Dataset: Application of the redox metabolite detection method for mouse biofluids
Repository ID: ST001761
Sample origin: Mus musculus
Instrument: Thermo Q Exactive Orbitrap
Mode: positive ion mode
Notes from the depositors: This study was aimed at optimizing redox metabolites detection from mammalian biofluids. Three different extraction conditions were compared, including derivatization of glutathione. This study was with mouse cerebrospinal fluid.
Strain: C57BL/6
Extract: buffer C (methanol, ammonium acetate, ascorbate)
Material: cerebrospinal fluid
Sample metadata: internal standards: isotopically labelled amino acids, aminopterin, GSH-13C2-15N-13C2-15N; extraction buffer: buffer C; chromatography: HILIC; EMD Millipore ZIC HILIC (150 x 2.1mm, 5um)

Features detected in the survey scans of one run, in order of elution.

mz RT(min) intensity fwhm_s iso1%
194.049 8.13 2.3e4 14 -
295.051 8.13 1.6e4 8 -
258.044 8.16 2.9e4 15 -
686.200 8.16 2.2e4 18 -
614.482 8.16 2.1e4 11 -
227.200 8.16 2.0e4 14 -
220.199 8.16 1.6e4 14 -
259.092 8.18 5.5e4 14 -
147.029 8.18 4.6e4 21 -
156.984 8.18 3.9e4 24 -
198.010 8.18 3.8e4 26 -
221.074 8.18 2.4e4 15 -
450.022 8.18 2.1e4 20 -
577.413 8.18 2.0e4 39 -
285.200 8.18 1.8e4 15 -
832.238 8.18 1.8e4 20 -
187.133 8.18 1.8e4 9 -
262.003 8.18 1.6e4 9 -
203.139 8.21 4.9e4 14 -
98.984 8.21 3.8e4 9 -
139.075 8.21 3.1e4 137 -
203.015 8.21 2.7e4 14 -
158.118 8.21 2.4e4 29 -
533.387 8.21 1.6e4 27 -
493.408 8.21 1.4e4 12 -
139.018 8.23 6.0e4 18 -
451.007 8.23 4.8e4 50 -
403.993 8.23 4.2e4 21 -
74.098 8.23 3.6e4 32 -
159.100 8.23 2.1e4 11 -
213.185 8.23 1.9e4 17 -
127.050 8.23 1.7e4 15 -
469.017 8.23 1.5e4 11 -
357.988 8.26 2.3e4 9 -
190.972 8.26 2.1e4 23 -
293.063 8.26 1.8e4 8 -
234.148 8.26 1.6e4 8 -
183.162 8.29 4.5e4 11 -
80.948 8.29 3.5e4 32 -
257.076 8.29 2.9e4 20 -
138.091 8.29 2.8e4 220 -
194.066 8.29 2.7e4 26 -
222.112 8.29 2.0e4 29 -
329.159 8.29 1.7e4 12 -
476.198 8.29 1.6e4 11 -
546.463 8.29 1.6e4 9 -
181.159 8.29 1.5e4 9 -
132.066 8.31 2.7e4 17 -
189.148 8.31 2.6e4 53 -
293.174 8.31 2.0e4 9 -
166.086 8.31 1.6e4 15 -
211.180 8.31 1.5e4 11 -
196.133 8.31 1.5e4 14 -
190.993 8.34 7.3e4 14 -
98.984 8.34 4.6e4 15 -
267.028 8.34 3.6e4 15 -
368.972 8.34 3.1e4 17 -
759.220 8.34 3.1e4 191 -
174.112 8.34 1.5e4 14 -
276.144 8.36 8.2e4 12 -
164.067 8.36 7.2e4 41 -
405.001 8.36 4.6e4 15 -
248.040 8.36 3.6e4 21 -
309.041 8.36 3.4e4 14 -
250.092 8.36 2.9e4 27 -
251.051 8.36 2.8e4 11 -
139.018 8.39 7.1e4 38 -
233.063 8.39 6.1e4 18 -
212.975 8.39 2.7e4 15 -
140.118 8.39 2.2e4 29 -
406.131 8.39 2.1e4 18 -
252.009 8.41 5.0e4 20 -
270.022 8.41 4.9e4 20 -
265.066 8.41 3.6e4 18 -
280.162 8.41 2.8e4 48 -
263.087 8.41 2.2e4 20 -
137.096 8.41 2.0e4 17 -
125.107 8.41 1.7e4 21 -
220.019 8.41 1.7e4 8 -
262.128 8.44 3.7e4 12 -
143.040 8.44 3.1e4 39 -
284.294 8.44 1.8e4 14 -
137.025 8.44 1.5e4 11 -
159.149 8.46 1.9e4 18 -
293.097 8.49 2.9e4 23 -
126.055 8.49 2.2e4 42 -
275.258 8.49 1.9e4 14 -
252.972 8.49 1.9e4 20 -
100.024 8.49 1.8e4 8 -
150.128 8.49 1.7e4 15 -
248.112 8.51 7.2e4 15 -
128.953 8.51 6.2e4 21 -
229.043 8.51 6.2e4 47 -
476.394 8.51 5.1e4 39 -
186.160 8.51 3.7e4 56 -
244.042 8.51 3.6e4 14 -
236.113 8.51 2.7e4 230 -
148.097 8.51 2.7e4 15 -
476.321 8.51 2.2e4 14 -
193.159 8.51 2.0e4 29 -
